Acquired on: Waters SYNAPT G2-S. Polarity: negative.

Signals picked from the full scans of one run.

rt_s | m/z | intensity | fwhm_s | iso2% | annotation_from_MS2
144 | 289.036 | 4.1e4 | 12 | - |
144 | 383.039 | 2.8e4 | 16 | - |
144 | 401.176 | 2.0e4 | 16 | - |
144 | 327.068 | 1.5e4 | 25 | - |
144 | 127.051 | 1.2e4 | 17 | - |
144 | 162.056 | 1.0e4 | 24 | - |
144 | 217.107 | 8.8e3 | 16 | - |
144 | 206.081 | 8.1e3 | 32 | - |
144 | 361.110 | 5.0e3 | 20 | - |
144 | 165.055 | 4.6e3 | 24 | - |
144 | 357.114 | 4.4e3 | 24 | - |
144 | 210.076 | 4.3e3 | 20 | - |
144 | 128.035 | 3.8e3 | 29 | - |
144 | 369.114 | 3.5e3 | 29 | - |
144 | 285.004 | 3.1e3 | 42 | - |
144 | 209.081 | 3.0e3 | 16 | - |
144 | 222.077 | 2.8e3 | 24 | - |
144 | 299.020 | 2.7e3 | 37 | - |
144 | 341.029 | 2.7e3 | 37 | - |
144 | 397.108 | 2.4e3 | 49 | - |
144 | 271.025 | 2.2e3 | 17 | - |
144 | 306.099 | 2.2e3 | 29 | - |
144 | 441.132 | 1.8e3 | 46 | - |
148 | 287.021 | 3.4e5 | 17 | - |
148 | 241.118 | 2.1e5 | 17 | 1 |
148 | 367.099 | 8.6e4 | 17 | - | C17H19O9-
148 | 258.990 | 2.5e4 | 34 | - |
148 | 207.065 | 2.2e4 | 17 | - |
148 | 415.028 | 2.0e4 | 17 | - |
148 | 251.011 | 1.1e4 | 20 | - |
148 | 191.056 | 1.1e4 | 25 | - |
148 | 525.116 | 1.1e4 | 17 | - |
148 | 309.103 | 5.8e3 | 12 | - |
148 | 371.130 | 5.0e3 | 17 | - |
148 | 335.130 | 4.5e3 | 17 | - |
148 | 435.085 | 4.2e3 | 34 | - |
148 | 395.092 | 4.0e3 | 29 | - |
148 | 443.153 | 2.9e3 | 17 | - |
148 | 425.102 | 2.2e3 | 49 | - |
148 | 355.099 | 2.1e3 | 41 | - |
148 | 197.081 | 1.8e3 | 29 | - |
152 | 230.011 | 4.2e5 | 15 | - |
152 | 150.056 | 4.9e4 | 15 | - |
152 | 393.044 | 2.4e4 | 15 | - |
152 | 259.117 | 1.9e4 | 20 | - |
152 | 525.225 | 1.4e4 | 25 | - |
152 | 331.046 | 1.1e4 | 15 | - |
152 | 411.087 | 3.7e3 | 15 | - |
152 | 403.190 | 3.3e3 | 20 | - |
152 | 226.017 | 2.9e3 | 24 | - |
152 | 325.035 | 2.4e3 | 29 | - |
156 | 193.034 | 3.4e4 | 17 | - |
156 | 257.010 | 1.9e4 | 17 | - |
156 | 299.074 | 1.3e4 | 25 | - |
156 | 215.091 | 7.1e3 | 17 | - |
156 | 177.055 | 6.6e3 | 13 | - |
156 | 439.117 | 5.9e3 | 17 | - |
156 | 311.073 | 4.7e3 | 20 | - |
156 | 237.073 | 2.8e3 | 17 | - |
156 | 343.046 | 2.0e3 | 17 | - |
156 | 455.113 | 1.9e3 | 49 | - |
156 | 103.003 | 1.8e3 | 33 | - |
160 | 201.112 | 2.8e4 | 17 | - |
160 | 379.097 | 1.4e4 | 17 | - |
160 | 347.130 | 5.2e3 | 17 | - |
160 | 243.133 | 4.1e3 | 24 | - |
160 | 164.071 | 4.0e3 | 41 | - |
160 | 331.099 | 3.9e3 | 17 | - |
160 | 347.084 | 3.3e3 | 46 | - |
160 | 341.119 | 2.6e3 | 29 | - |
160 | 409.107 | 2.4e3 | 17 | - |
160 | 453.133 | 1.9e3 | 61 | - |
160 | 447.085 | 1.8e3 | 44 | - |
160 | 405.170 | 1.7e3 | 49 | - |
165 | 203.001 | 2.6e5 | 21 | - | C7H7O5S-
165 | 350.083 | 5.8e4 | 17 | - |
165 | 123.045 | 2.8e4 | 17 | - |
165 | 230.995 | 2.6e4 | 20 | - |
165 | 239.088 | 1.1e4 | 24 | - |
165 | 259.026 | 1.1e4 | 25 | - |
165 | 157.086 | 9.8e3 | 29 | - |
165 | 151.039 | 9.8e3 | 20 | - |
165 | 349.146 | 3.3e3 | 24 | - |
165 | 179.070 | 3.0e3 | 24 | - |
165 | 363.124 | 2.7e3 | 17 | - |
165 | 308.114 | 2.1e3 | 20 | - |
165 | 329.030 | 2.1e3 | 37 | - |
168 | 245.010 | 2.1e4 | 17 | - |
168 | 165.055 | 8.6e3 | 17 | - |
168 | 254.993 | 1.9e3 | 28 | - |
173 | 187.007 | 5.7e6 | 15 | - | C7H7O4S-
173 | 107.050 | 4.5e5 | 15 | - |
173 | 189.003 | 2.9e5 | 15 | - |
173 | 527.240 | 8.0e3 | 42 | - |
173 | 173.081 | 7.2e3 | 12 | - |
177 | 495.216 | 1.9e5 | 20 | - |
177 | 273.005 | 3.7e4 | 17 | - |
177 | 195.065 | 3.2e4 | 12 | - |
177 | 557.251 | 4.9e3 | 28 | - |
177 | 345.114 | 1.9e3 | 24 | - |
